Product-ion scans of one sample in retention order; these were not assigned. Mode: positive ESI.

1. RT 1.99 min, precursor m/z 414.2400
70.0662 (58), 73.0387 (30), 84.0433 (25), 86.0973 (148), 115.0900 (47), 116.0739 (39), 130.0503 (276), 143.1170 (125), 147.0783 (368), 148.0788 (48), 155.0753 (51), 183.1346 (28), 199.1035 (31), 213.1224 (469), 214.1281 (94), 227.1028 (179), 235.0760 (49), 244.1295 (999), 245.1362 (201), 246.1391 (36), 351.2151 (29), 414.2428 (26)

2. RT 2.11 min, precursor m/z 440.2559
70.0657 (94), 87.0581 (88), 137.0718 (127), 167.0811 (201), 183.1528 (182), 184.1050 (171), 196.0694 (129), 211.1385 (239), 212.1018 (999), 213.1029 (127), 215.1354 (124), 225.1255 (94), 229.0687 (96), 229.1581 (129), 239.1366 (91), 244.1698 (105), 309.1461 (124), 310.1414 (294), 327.1656 (350), 337.1101 (107), 382.6968 (107), 398.4794 (116)

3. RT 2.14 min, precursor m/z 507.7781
70.0663 (219), 98.0593 (191), 148.0662 (95), 199.1152 (143), 207.1212 (121), 208.1050 (174), 217.1173 (999), 219.1219 (107), 266.1270 (586), 278.0885 (115), 314.1725 (533), 327.1553 (149), 328.1313 (132), 336.1859 (123), 344.1796 (146), 345.1655 (166), 346.1505 (328), 363.1828 (270), 448.5362 (154), 474.2121 (407), 475.2169 (98), 491.2284 (98)

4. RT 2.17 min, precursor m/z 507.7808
110.0698 (162), 155.0954 (189), 159.0890 (135), 208.1078 (152), 217.1200 (999), 218.1225 (276), 235.1205 (119), 237.1196 (120), 249.0995 (162), 263.1367 (120), 266.1253 (430), 314.1712 (897), 315.1731 (124), 327.1568 (174), 328.1744 (123), 345.1648 (222), 346.1532 (298), 363.1790 (510), 446.2127 (123), 473.2253 (219), 474.2114 (397), 491.2307 (141)

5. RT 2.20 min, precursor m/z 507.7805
110.0718 (281), 155.0908 (188), 181.1026 (147), 191.0830 (225), 208.1096 (214), 217.1189 (999), 235.1216 (275), 246.1239 (180), 266.1269 (355), 296.1573 (122), 302.1661 (99), 314.1698 (646), 315.1731 (107), 327.1556 (108), 328.6864 (103), 345.1673 (235), 346.1522 (264), 363.1761 (545), 364.1879 (137), 473.2230 (146), 474.2084 (346), 491.2305 (126)

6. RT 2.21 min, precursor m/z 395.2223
74.0224 (121), 86.0973 (123), 93.0446 (88), 110.0714 (506), 139.0862 (129), 155.0911 (273), 156.0937 (115), 185.0919 (102), 194.1221 (88), 209.1369 (88), 217.1206 (206), 219.1125 (99), 221.1029 (163), 227.1045 (88), 229.1308 (94), 244.1348 (99), 249.0994 (439), 266.1257 (999), 267.1159 (131), 296.1656 (137), 314.1721 (174), 353.1411 (94)

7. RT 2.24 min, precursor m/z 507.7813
110.0713 (225), 155.0925 (147), 181.0956 (104), 191.0831 (111), 208.1090 (170), 209.0961 (113), 217.1176 (999), 235.1193 (102), 237.1149 (211), 249.0964 (117), 266.1264 (232), 286.1392 (98), 300.1422 (126), 314.1727 (500), 328.1728 (152), 345.1648 (138), 346.1588 (164), 363.1762 (283), 446.2134 (95), 473.2184 (124), 474.2120 (283), 491.2333 (101)

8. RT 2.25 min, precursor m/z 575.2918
115.1001 (90), 120.0793 (90), 153.0317 (90), 195.1129 (185), 199.0727 (151), 217.1313 (400), 219.1406 (92), 226.1199 (305), 234.1197 (171), 244.1275 (221), 245.1260 (369), 275.1519 (92), 313.1457 (104), 315.1397 (145), 323.1820 (92), 325.2097 (87), 331.1592 (504), 360.1581 (90), 428.2106 (999), 491.2021 (123), 541.2576 (106), 575.3000 (98)

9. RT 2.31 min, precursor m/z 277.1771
70.0665 (808), 84.0462 (472), 86.0969 (830), 111.1079 (85), 127.0633 (152), 130.0530 (452), 137.0684 (114), 138.0732 (94), 147.0811 (199), 166.1285 (80), 167.1586 (132), 169.1352 (480), 170.1330 (89), 183.1482 (999), 195.1176 (87), 197.1254 (127), 198.1295 (114), 211.1441 (815), 212.1511 (154), 227.1065 (239), 244.1311 (266), 264.2074 (199)

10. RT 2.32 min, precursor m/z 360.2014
70.0643 (125), 85.0831 (63), 86.0972 (67), 98.0592 (58), 104.0517 (69), 110.0691 (76), 131.0428 (95), 153.1026 (71), 173.0923 (63), 180.1136 (71), 184.1563 (73), 197.1259 (58), 201.1172 (58), 209.1059 (91), 218.1416 (58), 229.1541 (999), 230.1546 (155), 235.1218 (58), 247.1165 (56), 252.0904 (58), 312.1933 (112), 341.1352 (67)

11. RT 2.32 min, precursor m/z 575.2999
120.0810 (283), 195.1127 (168), 212.1463 (151), 213.1216 (165), 216.0942 (127), 217.1302 (644), 218.1334 (146), 223.1498 (127), 226.1212 (418), 234.1036 (363), 245.1293 (380), 246.1232 (165), 255.0845 (116), 313.1529 (237), 314.1358 (215), 331.1604 (583), 342.1710 (132), 428.2096 (999), 429.2136 (264), 447.2550 (350), 470.2492 (124), 530.2941 (121)

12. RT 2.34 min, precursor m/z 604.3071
116.0709 (183), 136.0764 (362), 169.1336 (674), 181.0988 (109), 197.1295 (537), 227.1042 (669), 229.1181 (191), 233.1285 (687), 234.1304 (101), 245.1134 (143), 261.1236 (873), 262.1288 (214), 326.1725 (999), 327.1710 (131), 342.1818 (104), 360.1923 (432), 361.1948 (101), 390.1660 (99), 441.2342 (219), 461.2395 (193), 489.2359 (674), 490.2359 (106)

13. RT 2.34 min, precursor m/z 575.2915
70.0678 (54), 101.0686 (44), 120.0818 (276), 126.0540 (46), 198.1203 (103), 216.0952 (152), 217.1328 (800), 226.1174 (217), 234.1052 (66), 244.1251 (73), 245.1306 (427), 246.1326 (88), 313.1516 (73), 314.1403 (116), 323.1694 (83), 331.1637 (468), 332.1604 (105), 338.1872 (63), 342.1882 (83), 428.2095 (999), 429.2141 (150), 470.2382 (62)

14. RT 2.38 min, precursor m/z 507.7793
70.0632 (109), 110.0732 (124), 129.1023 (96), 155.0932 (81), 191.0814 (203), 207.1202 (149), 209.0943 (120), 217.1165 (999), 249.1073 (88), 266.1223 (152), 295.1502 (103), 314.1737 (299), 315.1823 (132), 318.1564 (134), 345.1664 (124), 346.1539 (230), 357.2133 (87), 363.1749 (340), 364.1857 (182), 473.2228 (103), 474.2147 (158), 491.2375 (139)

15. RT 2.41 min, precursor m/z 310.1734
84.0802 (131), 102.0951 (96), 104.0549 (143), 110.0810 (93), 120.0833 (999), 129.1038 (213), 130.0906 (99), 147.1138 (350), 155.1206 (105), 171.1361 (84), 178.1095 (93), 202.1061 (76), 217.1315 (318), 218.1326 (157), 220.0950 (125), 226.1554 (172), 227.1667 (87), 230.1161 (79), 244.1674 (900), 245.1363 (166), 265.1276 (96), 300.1741 (125)

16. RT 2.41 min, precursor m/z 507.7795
110.0717 (461), 126.0573 (165), 154.1299 (147), 155.0985 (338), 180.1131 (165), 181.0990 (147), 191.0827 (326), 217.1202 (999), 249.1021 (170), 266.1274 (306), 296.1549 (197), 314.1744 (661), 315.1722 (144), 318.1572 (159), 328.1637 (144), 345.1731 (159), 346.1606 (405), 347.1492 (153), 363.1827 (444), 474.2160 (288), 475.2174 (173), 491.2429 (247)

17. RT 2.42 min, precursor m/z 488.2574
98.0594 (68), 136.0737 (119), 147.0776 (259), 169.1326 (66), 195.1092 (103), 211.1520 (183), 217.1363 (466), 218.1420 (179), 227.0998 (96), 233.1309 (201), 236.0224 (84), 244.1309 (999), 245.1254 (392), 246.1303 (127), 261.1288 (121), 341.1809 (675), 342.1806 (137), 374.2048 (68), 376.1911 (70), 395.1656 (76), 454.1833 (78), 462.2191 (70)

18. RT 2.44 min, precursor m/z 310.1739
70.0668 (393), 84.0826 (287), 104.0585 (118), 105.0589 (68), 120.0793 (263), 126.0787 (70), 129.1011 (141), 130.0874 (335), 147.1121 (540), 148.1138 (244), 157.1034 (72), 181.1504 (70), 199.1427 (74), 201.0924 (74), 209.1281 (89), 217.1346 (573), 218.1368 (145), 226.1525 (226), 244.1669 (999), 245.1674 (405), 300.1727 (314), 301.1734 (72)

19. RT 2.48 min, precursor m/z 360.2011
70.0657 (69), 86.0972 (170), 104.0596 (105), 129.1096 (51), 147.0753 (65), 166.0797 (60), 182.0868 (58), 183.1031 (84), 212.1126 (57), 215.1121 (74), 217.1321 (82), 229.1521 (999), 230.1501 (177), 250.1821 (51), 253.1041 (60), 255.1361 (53), 261.1163 (62), 263.1307 (65), 294.1840 (55), 295.1906 (57), 314.1455 (69), 316.1595 (67)

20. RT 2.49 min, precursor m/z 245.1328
70.0313 (70), 93.0721 (93), 98.0657 (90), 103.9972 (49), 105.0723 (49), 120.0794 (288), 137.0737 (70), 153.0636 (106), 154.0727 (999), 155.0763 (100), 160.1136 (136), 161.1071 (57), 172.1142 (136), 174.1173 (54), 200.1043 (64), 217.1454 (160), 245.1314 (51)

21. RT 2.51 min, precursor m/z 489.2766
70.0640 (93), 86.0976 (81), 98.0594 (32), 116.0718 (224), 119.0517 (41), 136.0761 (537), 183.1508 (380), 201.1237 (60), 211.1451 (579), 212.1460 (104), 233.1305 (999), 234.1317 (222), 245.1326 (60), 261.1232 (599), 262.1201 (49), 263.1373 (134), 264.1456 (31), 279.1337 (285), 280.1334 (62), 329.2227 (35), 374.2050 (129), 376.1876 (122)

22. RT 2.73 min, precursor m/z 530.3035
120.0887 (31), 127.0884 (124), 155.0812 (483), 204.1313 (32), 211.1487 (32), 217.1351 (227), 218.1322 (79), 229.1548 (999), 230.1573 (150), 245.1235 (85), 252.1379 (42), 269.1440 (33), 270.1447 (65), 286.1767 (239), 288.1768 (31), 302.1552 (61), 303.1475 (49), 305.7739 (45), 383.2285 (307), 384.2257 (60), 393.2243 (52), 399.1995 (65)

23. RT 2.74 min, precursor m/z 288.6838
70.0684 (150), 86.0973 (104), 87.0936 (80), 93.0445 (87), 110.0089 (84), 110.0730 (999), 116.0731 (90), 123.0695 (147), 145.0492 (160), 159.0711 (147), 176.0651 (107), 178.1329 (404), 179.1395 (190), 181.1120 (84), 189.1195 (77), 194.1219 (94), 206.1271 (150), 223.1508 (504), 224.1553 (197), 243.1744 (117), 251.1503 (304), 253.0934 (110)

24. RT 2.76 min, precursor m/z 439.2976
70.0668 (140), 86.0974 (132), 98.0614 (76), 116.0723 (231), 120.0783 (32), 183.1493 (999), 184.1519 (119), 185.1566 (21), 207.0560 (23), 211.1452 (900), 212.1481 (122), 229.1545 (386), 230.1547 (77), 324.2287 (65), 326.2072 (238), 327.2088 (26), 352.7222 (22)

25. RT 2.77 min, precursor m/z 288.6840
70.0685 (86), 83.0614 (52), 86.0974 (54), 93.0447 (51), 95.0596 (58), 110.0733 (999), 111.0745 (72), 112.0776 (56), 116.0727 (257), 117.0711 (49), 151.1377 (66), 176.0785 (66), 178.1355 (465), 181.1111 (56), 183.1461 (61), 193.1589 (63), 206.1211 (93), 221.1503 (51), 223.1601 (400), 224.1557 (63), 233.1425 (49), 251.1477 (108)

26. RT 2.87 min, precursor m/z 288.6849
69.0426 (61), 70.0683 (104), 95.0594 (52), 107.0609 (131), 110.0698 (999), 116.0707 (371), 132.0882 (52), 139.1236 (67), 149.1148 (60), 174.0916 (52), 175.0565 (79), 178.1337 (799), 179.1404 (96), 181.1071 (67), 183.1512 (86), 188.1127 (65), 191.1494 (69), 194.1217 (56), 211.1477 (56), 223.1544 (813), 224.1559 (135), 251.1480 (200)

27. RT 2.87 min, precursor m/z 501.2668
70.0684 (130), 127.0872 (83), 136.0781 (97), 155.0823 (200), 183.0827 (81), 183.1487 (218), 184.0784 (144), 184.1503 (71), 213.0899 (160), 217.1327 (188), 229.0957 (217), 230.1124 (999), 231.1150 (65), 234.1239 (57), 240.1689 (112), 245.1256 (183), 252.1289 (171), 257.1347 (68), 261.1243 (116), 290.1490 (63), 337.2309 (168), 415.1981 (67)

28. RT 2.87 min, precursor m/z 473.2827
70.0684 (77), 86.0972 (80), 120.0828 (160), 136.0436 (91), 147.0826 (83), 159.0905 (85), 183.1543 (115), 195.1087 (107), 201.1191 (80), 211.1384 (72), 216.1410 (80), 217.1336 (200), 218.1415 (99), 229.1540 (999), 230.1708 (93), 244.1233 (72), 247.1260 (75), 251.1400 (77), 254.0878 (77), 263.1380 (83), 321.1305 (85), 463.2188 (99)

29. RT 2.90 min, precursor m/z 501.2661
70.0667 (99), 120.0805 (135), 133.0570 (81), 136.0772 (130), 155.0777 (301), 183.1478 (497), 204.1412 (89), 213.0843 (354), 217.1360 (101), 218.1322 (97), 229.1595 (82), 230.1131 (999), 231.1165 (80), 233.1289 (170), 240.1769 (77), 245.1206 (113), 261.1225 (246), 301.1938 (103), 337.2267 (264), 338.2271 (84), 365.2164 (96), 387.2047 (170)

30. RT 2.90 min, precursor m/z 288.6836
70.0650 (74), 83.0627 (131), 86.0943 (84), 95.0616 (171), 103.0566 (84), 110.0737 (999), 116.0723 (228), 134.0882 (69), 155.0947 (87), 174.0497 (69), 178.1325 (398), 179.1422 (161), 192.1555 (94), 206.1214 (116), 207.1291 (141), 221.1549 (77), 223.1577 (524), 224.1648 (62), 233.1130 (62), 234.1426 (64), 237.0905 (72), 251.1564 (198)

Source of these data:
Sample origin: Pseudomonas aeruginosa
Instrument: microTOF LC
Genotype: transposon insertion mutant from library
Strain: PA14
Extract: ethyl acetate/methanol
Title: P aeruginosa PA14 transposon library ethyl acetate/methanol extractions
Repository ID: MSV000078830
